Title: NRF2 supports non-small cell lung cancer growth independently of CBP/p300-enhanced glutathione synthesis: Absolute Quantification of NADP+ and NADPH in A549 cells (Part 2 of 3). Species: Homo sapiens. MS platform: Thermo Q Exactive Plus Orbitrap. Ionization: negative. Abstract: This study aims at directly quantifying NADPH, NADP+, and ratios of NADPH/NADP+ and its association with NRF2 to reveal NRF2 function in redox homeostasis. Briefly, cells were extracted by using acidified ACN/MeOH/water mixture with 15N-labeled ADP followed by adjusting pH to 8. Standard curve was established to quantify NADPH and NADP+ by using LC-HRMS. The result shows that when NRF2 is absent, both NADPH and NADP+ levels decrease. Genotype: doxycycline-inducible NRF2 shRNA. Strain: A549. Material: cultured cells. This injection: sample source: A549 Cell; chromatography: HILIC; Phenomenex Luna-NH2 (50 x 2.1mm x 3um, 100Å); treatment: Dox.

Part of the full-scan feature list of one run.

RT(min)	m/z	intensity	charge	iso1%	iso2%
0.22	61.018	3.0e6	-	-	-
0.23	61.988	5.2e6	-	-	-
0.24	60.017	3.1e6	-	-	-
0.24	154.948	7.4e6	-	-	-
0.26	127.002	2.8e6	-	-	-
0.26	142.020	2.5e6	-	-	-
0.27	61.988	5.3e6	-	-	-
0.27	172.958	4.8e6	-	-	-
0.29	60.017	3.2e6	-	-	-
0.30	142.021	2.5e6	-	-	-
0.31	61.018	2.9e6	-	-	-
0.32	172.958	5.2e6	-	-	-
0.32	154.948	7.0e6	-	-	-
0.33	65.015	3.3e6	-	-	-
0.34	175.043	2.0e6	-	-	-
0.35	61.018	2.7e6	-	-	-
0.36	61.989	5.4e6	-	-	-
0.37	141.017	6.6e7	-	-	-
0.37	61.989	5.8e6	-	-	-
0.37	127.002	3.1e6	-	-	-
0.38	175.043	2.1e6	-	-	-
0.40	157.124	3.5e6	1	11	-
0.40	186.114	1.3e7	1	10	-
0.40	65.015	3.1e6	-	-	-
0.41	299.006	1.2e7	-	-	-
0.41	60.017	4.0e6	-	-	-
0.41	223.028	3.7e7	1	2	11
0.41	239.060	2.4e7	1	1	9
0.41	224.028	4.5e6	1	10	8
0.41	240.059	3.0e6	1	11	5
0.42	61.989	3.4e6	-	-	-
0.43	381.010	7.7e6	1	12	2
0.43	141.011	3.6e6	-	-	-
0.43	374.245	2.7e6	1	26	3
0.44	141.012	3.8e6	-	-	-
0.44	511.329	2.7e6	1	27	-
0.44	271.086	2.0e6	1	6	-
0.45	175.043	1.2e7	1	6	4
0.45	60.017	5.6e6	-	-	-
0.45	61.018	2.4e6	-	-	-
0.46	134.048	4.0e6	-	-	-
0.46	61.018	2.8e6	-	-	-
0.47	156.057	6.9e6	-	-	-
0.47	200.120	6.4e6	1	13	-
0.47	214.135	4.2e6	1	14	-
0.48	175.043	9.9e6	-	-	-
0.49	134.048	9.1e6	1	6	-
0.49	356.104	7.9e6	1	12	5
0.49	296.083	2.8e6	1	13	-
0.50	60.017	5.6e6	-	-	-
0.50	99.007	2.2e6	-	-	-
0.51	181.010	1.3e7	-	-	-
0.52	345.016	1.2e7	1	10	-
0.52	263.013	1.1e7	1	7	-
0.52	427.019	1.3e7	-	-	-
0.52	60.017	7.2e6	-	-	-
0.52	124.002	4.2e6	-	-	-
0.52	567.286	2.5e6	1	26	-
0.53	485.283	1.1e7	1	35	7
0.53	222.099	7.8e6	1	9	-
0.53	410.988	7.0e6	-	-	-
0.53	141.012	6.6e6	-	-	-
0.54	686.019	4.3e6	-	-	-
0.54	697.999	3.5e6	-	-	-
0.54	141.025	2.8e6	-	-	-
0.55	305.023	4.1e8	1	9	2
0.55	387.027	3.3e8	1	11	2
0.55	469.030	2.7e8	1	13	-
0.55	551.033	1.7e8	1	15	3
0.55	633.036	9.2e7	1	17	4
0.55	455.014	2.3e7	-	-	-
0.55	797.042	1.6e7	1	20	-
0.55	574.994	1.3e7	-	-	-
0.55	656.998	1.2e7	1	19	4
0.55	509.022	1.1e7	-	-	-
0.55	739.001	9.5e6	1	20	-
0.55	61.228	9.1e6	-	-	-
0.55	492.991	8.8e6	1	15	-
0.55	463.013	6.8e6	1	16	4
0.55	821.004	6.7e6	-	-	-
0.55	879.045	5.9e6	1	22	6
0.55	545.016	3.9e6	1	17	-
0.55	591.025	3.1e6	-	-	-
0.55	809.024	3.0e6	-	-	-
0.55	627.019	3.0e6	-	-	-
0.55	374.014	2.4e6	1	33	-
0.55	838.044	2.2e6	2	53	-
0.55	715.039	4.7e7	1	20	5
0.55	291.008	2.7e7	1	8	-
0.55	209.005	1.2e7	-	-	-
0.55	701.024	6.5e6	1	17	-
0.55	727.020	5.0e6	1	16	-
0.55	768.022	3.9e6	1	14	-
0.55	783.027	2.6e6	1	20	-
0.55	325.184	2.3e6	-	-	-
0.55	780.002	2.3e6	-	-	-
0.56	283.264	1.7e7	1	20	-
0.56	365.268	3.8e6	1	25	-
0.56	61.018	2.6e6	-	-	-
0.56	265.148	2.5e6	1	21	-
0.56	71.014	2.3e6	-	-	-
0.56	622.107	2.3e6	1	35	-
0.56	537.017	1.6e7	1	17	5
0.56	619.020	1.0e7	-	-	-
0.56	471.034	7.7e6	1	13	-
0.56	458.100	6.6e6	1	15	-
0.56	294.094	5.5e6	1	11	-
0.56	540.104	4.3e6	1	21	-
0.56	70.340	3.9e6	-	-	-
0.56	615.996	3.6e6	-	-	-
0.56	645.017	3.1e6	1	19	-
0.56	456.018	3.1e6	1	27	-
0.56	113.025	2.3e6	-	-	-
0.57	141.017	9.8e8	-	-	-
0.57	223.020	3.1e8	-	-	-
0.57	130.088	1.8e7	1	7	-
0.57	212.091	1.5e7	1	11	-
0.57	181.072	1.3e7	1	7	-
0.57	281.249	1.1e7	1	15	-
0.57	376.097	6.5e6	1	13	-
0.57	756.041	2.8e6	1	24	-
0.57	363.252	2.8e6	1	21	-
0.57	768.524	2.2e6	-	-	-
0.57	686.520	2.1e6	-	-	-
0.57	269.249	2.1e6	-	-	-
0.57	311.169	2.0e6	-	-	-
0.57	61.018	2.4e6	-	-	-
0.58	279.233	3.3e6	1	25	-
0.58	305.009	2.4e6	-	-	-
0.58	142.020	4.5e7	1	18	-
0.58	255.233	4.4e7	1	17	1
0.58	224.024	2.2e7	1	18	-
0.58	337.236	1.0e7	1	17	-
0.58	267.233	4.0e6	1	15	-
0.58	419.240	4.0e6	1	22	-
0.58	501.243	2.8e6	1	24	-
0.58	321.081	2.6e6	-	-	-
0.58	583.247	2.3e6	1	22	-
0.59	373.011	2.4e7	-	-	-
0.59	253.217	2.4e7	1	16	-
0.59	130.088	1.4e7	-	-	-
0.59	335.221	6.2e6	1	15	-
0.59	417.223	2.1e6	1	27	-
0.60	241.217	7.1e6	1	17	-
0.60	198.075	2.9e6	1	11	-
0.60	323.221	2.1e6	1	19	-
0.60	179.056	8.8e6	1	7	-
0.60	141.022	4.2e6	-	-	-
0.61	239.202	4.0e6	1	15	-
0.61	116.072	2.2e6	1	8	-
0.61	473.211	2.0e6	1	17	-
0.61	227.202	2.5e7	1	14	-
0.61	309.205	5.8e6	1	17	-
0.61	391.208	2.2e6	1	23	-
0.62	88.041	2.4e6	-	-	-
0.62	239.077	1.6e7	1	11	-
0.62	164.072	6.3e6	1	11	-
0.62	114.056	6.0e6	1	6	-
0.62	246.075	3.9e6	1	15	-
0.63	225.186	4.1e6	1	15	-
0.63	196.059	4.7e6	1	10	-
0.63	278.062	2.2e6	1	12	-
0.64	60.017	6.4e6	-	-	-
0.64	498.057	2.5e6	1	14	-
0.64	442.069	2.4e6	-	-	-
0.65	130.051	5.7e6	1	6	-
0.65	212.054	4.3e6	1	8	-
0.65	416.053	3.4e6	1	15	-
0.65	334.050	2.9e6	1	11	-
0.65	252.047	2.7e6	-	-	-
0.66	170.044	7.3e6	1	5	-
0.66	141.012	6.9e6	-	-	-
0.66	156.991	4.9e6	-	-	-
0.66	88.041	4.7e6	-	-	-
0.66	60.017	6.3e6	-	-	-
0.67	485.004	1.3e7	1	11	8
0.67	567.007	8.2e6	1	17	8
0.67	649.010	5.0e6	1	15	7
0.67	255.108	2.4e6	1	10	-
0.67	731.013	2.0e6	-	-	-
0.67	320.997	2.2e7	1	8	6
0.67	403.000	1.6e7	1	11	5
0.67	248.973	6.7e6	-	-	-
0.67	391.072	6.6e6	1	13	-
0.67	473.075	5.2e6	1	15	-
0.67	555.078	2.9e6	1	19	-
0.67	61.018	2.6e6	-	-	-
0.68	238.994	9.4e6	1	7	9
0.68	306.982	2.5e6	-	-	-
0.68	388.985	2.1e6	1	11	-
0.68	249.047	2.0e6	-	-	-
0.68	227.065	2.9e7	1	8	-
0.68	309.068	9.3e6	1	10	2
0.68	173.105	4.5e6	1	8	-
0.68	156.028	3.6e6	-	-	-
0.68	167.044	2.3e6	-	-	-
0.69	146.065	2.4e6	-	-	-
0.69	158.989	2.2e6	-	-	-
0.70	74.025	2.9e6	-	-	-
0.70	200.054	2.7e6	1	7	20
0.70	61.018	2.7e6	-	-	-
0.70	190.016	2.3e6	-	-	-
0.70	180.067	2.1e6	1	14	-
0.71	145.062	4.2e7	-	-	-
0.71	217.003	4.1e7	1	6	1
0.71	127.002	3.2e7	-	-	-
0.71	156.991	3.0e7	1	5	1
0.71	206.011	1.1e7	1	4	4
0.71	79.958	3.1e6	-	-	-
0.71	288.014	2.7e6	1	6	-
0.71	313.113	2.5e6	-	-	-
0.71	292.059	2.3e6	-	-	-
0.71	118.051	2.3e6	-	-	-
0.71	511.329	2.3e6	1	27	-
0.71	357.240	2.0e6	1	23	-
0.72	175.043	9.9e6	-	-	-
0.73	79.958	2.9e6	-	-	-
0.73	74.025	2.6e6	-	-	-
0.74	175.043	1.3e7	1	6	3
0.74	213.050	7.0e6	1	5	-
0.74	131.047	6.4e6	-	-	-
0.74	104.036	2.4e6	-	-	-
0.74	271.086	2.0e6	-	-	-
0.75	124.008	5.9e7	1	2	4
0.75	79.958	3.2e6	-	-	-
0.76	154.063	7.6e6	-	-	-
0.76	156.057	4.3e6	-	-	-
0.76	141.012	3.4e6	-	-	-
0.76	104.036	2.3e6	-	-	-
0.78	143.021	3.1e6	-	-	-
0.79	141.023	2.5e6	-	-	-
0.80	154.948	2.1e6	-	-	-
0.81	61.018	2.9e6	-	-	-
0.82	141.012	3.0e6	-	-	-
0.83	156.057	5.8e6	-	-	-
0.84	61.018	2.7e6	1	4	-
0.85	154.063	5.1e6	-	-	-
0.85	131.047	5.0e6	-	-	-
0.85	65.015	3.2e6	-	-	-
0.85	141.012	2.7e6	-	-	-
0.85	158.989	2.0e6	-	-	-
0.89	158.989	2.2e6	-	-	-
0.90	61.018	3.1e6	-	-	-
0.90	156.057	6.4e6	-	-	-
0.91	65.015	3.1e6	-	-	-
0.92	142.020	1.3e7	-	-	-
0.92	61.989	7.1e6	-	-	-
0.94	141.012	2.5e6	-	-	-
0.95	158.989	2.3e6	-	-	-
0.96	89.025	4.0e6	-	-	-
0.96	175.043	2.0e6	-	-	-
0.96	61.989	1.0e7	-	-	-
0.97	143.021	2.1e6	-	-	-
0.97	195.033	7.1e6	1	7	5
0.97	65.015	2.6e6	-	-	-
0.98	61.989	7.5e6	-	-	-
0.99	61.989	8.1e6	-	-	-
0.99	175.043	3.1e6	-	-	-
1.00	158.989	2.1e6	-	-	-
1.00	154.948	6.0e6	-	-	-
1.01	172.088	7.1e7	1	11	-
1.01	186.114	7.4e6	1	11	-
1.01	214.135	4.5e6	-	-	-
1.01	172.958	4.1e6	-	-	-
1.01	65.015	3.3e6	1	5	-
1.02	89.025	2.4e7	1	4	-
1.05	156.057	7.7e6	-	-	-
1.05	174.993	3.2e6	-	-	-
1.06	200.120	6.9e6	-	-	-
1.06	65.015	2.7e6	-	-	-
1.06	89.025	4.4e7	1	0	-
1.07	89.025	5.4e7	1	0	1
1.07	171.028	3.4e6	1	7	1
1.08	116.973	3.1e6	-	-	-
1.09	89.025	5.5e7	1	4	1
1.10	61.989	8.1e6	-	-	-
1.10	92.928	5.7e6	-	-	-
1.11	61.989	7.7e6	-	-	-
1.11	116.973	4.0e6	-	-	-
1.11	142.975	2.0e6	1	4	-
1.12	127.002	1.8e7	-	-	-
1.13	89.025	3.4e7	-	-	-
1.13	92.928	1.5e7	-	-	-
1.13	94.925	1.3e7	-	-	-
1.13	202.988	6.4e6	1	5	1
1.13	192.959	2.2e6	1	5	31
1.13	248.973	3.5e6	-	-	-
1.14	187.042	8.6e6	1	7	2
1.14	186.046	2.1e6	1	9	28
1.14	134.895	2.0e6	-	-	-
1.14	128.036	2.2e7	1	6	1
1.14	146.046	1.1e7	1	5	1
1.14	330.919	3.5e6	1	23	43
1.14	112.986	2.1e6	1	3	-
1.16	188.972	2.0e6	1	6	-
1.16	94.925	2.4e7	-	-	-
1.16	108.902	5.8e6	-	-	-
1.16	232.925	4.1e6	-	-	-
1.17	92.928	3.3e7	-	-	-
1.20	92.928	3.8e7	-	-	-
1.20	94.925	2.6e7	-	-	-
1.20	108.902	7.8e6	-	-	-
1.20	146.867	4.6e6	-	-	-
1.20	96.922	4.5e6	-	-	-
1.21	92.928	3.7e7	-	-	-
1.21	135.030	2.0e6	-	-	-
1.22	110.899	6.0e6	-	-	-
1.24	94.925	2.5e7	-	-	-
1.24	89.025	9.5e6	-	-	-
1.29	94.925	2.3e7	-	-	-
1.29	146.867	5.2e6	-	-	-
1.29	144.870	5.1e6	-	-	-
1.30	92.928	3.4e7	-	-	-
1.36	208.935	1.2e7	-	-	-
1.36	210.932	5.7e6	-	-	-
1.36	232.925	3.0e6	-	-	-
1.37	195.051	5.6e6	1	6	1
1.37	198.955	2.7e6	-	-	-
1.38	135.030	1.4e7	1	5	16
1.38	330.919	6.4e6	1	22	39
1.38	257.925	2.9e6	-	-	-
1.38	165.041	2.5e6	1	5	-
1.38	252.942	2.3e6	-	-	-
1.38	208.065	2.3e6	-	-	-
1.38	276.932	2.0e6	-	-	-
1.38	258.921	1.2e7	-	-	-
1.38	130.890	4.0e6	1	10	40
1.38	128.893	3.4e6	1	13	1
1.38	149.046	3.0e6	1	6	-
1.39	192.959	2.8e6	1	5	31
1.39	116.973	2.2e6	1	2	36
1.40	127.002	1.5e7	-	-	-
1.40	65.015	2.6e6	-	-	-
1.41	214.135	3.0e6	1	14	-
1.42	200.120	4.2e6	1	13	1
1.42	141.017	6.0e7	1	5	1
1.43	156.991	8.1e6	1	5	8
1.44	142.021	2.6e6	-	-	-
1.45	65.015	3.3e6	1	3	-
1.48	181.010	3.0e6	1	5	-
1.48	60.017	2.2e6	-	-	-
1.49	154.948	3.1e6	-	-	-
1.50	65.015	2.6e6	-	-	-
1.51	132.031	5.9e6	-	-	-
1.52	154.948	3.9e6	-	-	-
1.54	132.031	1.4e7	-	-	-
1.56	132.031	1.8e7	1	4	1
1.57	146.046	6.2e7	1	6	-
1.57	141.017	2.6e7	-	-	-
1.57	168.028	3.9e6	1	6	-
1.57	128.036	2.8e6	-	-	-
1.58	65.015	2.3e6	-	-	-
1.58	60.017	2.4e6	-	-	-
1.59	146.046	6.4e7	-	-	-
1.59	102.056	3.6e6	1	5	-
1.59	244.014	3.4e6	1	7	-
1.59	128.036	2.9e6	1	6	-
1.60	154.948	4.5e6	-	-	-
1.64	141.017	3.5e7	-	-	-
1.64	154.948	4.9e6	-	-	-
1.66	132.031	1.3e7	-	-	-
1.66	128.036	2.2e6	-	-	-
1.67	82.954	2.4e6	-	-	-
1.69	61.989	3.0e6	-	-	-
1.70	141.017	5.3e7	-	-	-
1.70	127.002	5.1e6	-	-	-
1.71	132.031	1.1e7	-	-	-
1.72	146.046	4.6e7	-	-	-
1.72	61.989	3.2e6	-	-	-
1.72	102.056	2.4e6	-	-	-
1.72	82.954	2.3e6	-	-	-
1.72	128.036	2.1e6	-	-	-
1.72	65.015	2.1e6	-	-	-
1.74	141.017	6.2e7	-	-	-
1.74	127.002	6.6e6	-	-	-
1.74	154.948	6.1e6	-	-	-
1.74	156.057	4.6e6	-	-	-
1.75	61.989	4.0e6	-	-	-
1.75	82.954	2.7e6	-	-	-
1.76	141.017	6.5e7	1	4	-
1.76	154.948	6.1e6	1	0	-
1.77	127.002	6.4e6	-	-	-
1.77	223.020	2.8e6	-	-	-
1.78	142.021	2.7e6	-	-	-
1.79	154.948	6.2e6	-	-	-
1.79	61.989	3.9e6	-	-	-
1.79	156.057	4.8e6	-	-	-
1.80	141.017	6.6e7	1	4	-
1.80	127.002	7.0e6	-	-	-
1.83	141.017	6.4e7	-	-	-
1.85	154.948	6.5e6	-	-	-
1.85	61.989	4.2e6	-	-	-
1.86	61.988	4.0e6	-	-	-
1.86	61.018	2.7e6	-	-	-
1.86	202.988	1.3e7	-	-	-
1.90	60.017	2.5e6	1	4	-
1.91	60.017	3.1e6	1	3	-
1.92	217.003	1.2e8	1	7	1
1.92	299.006	8.3e6	1	8	-
1.92	374.993	6.5e6	1	10	1
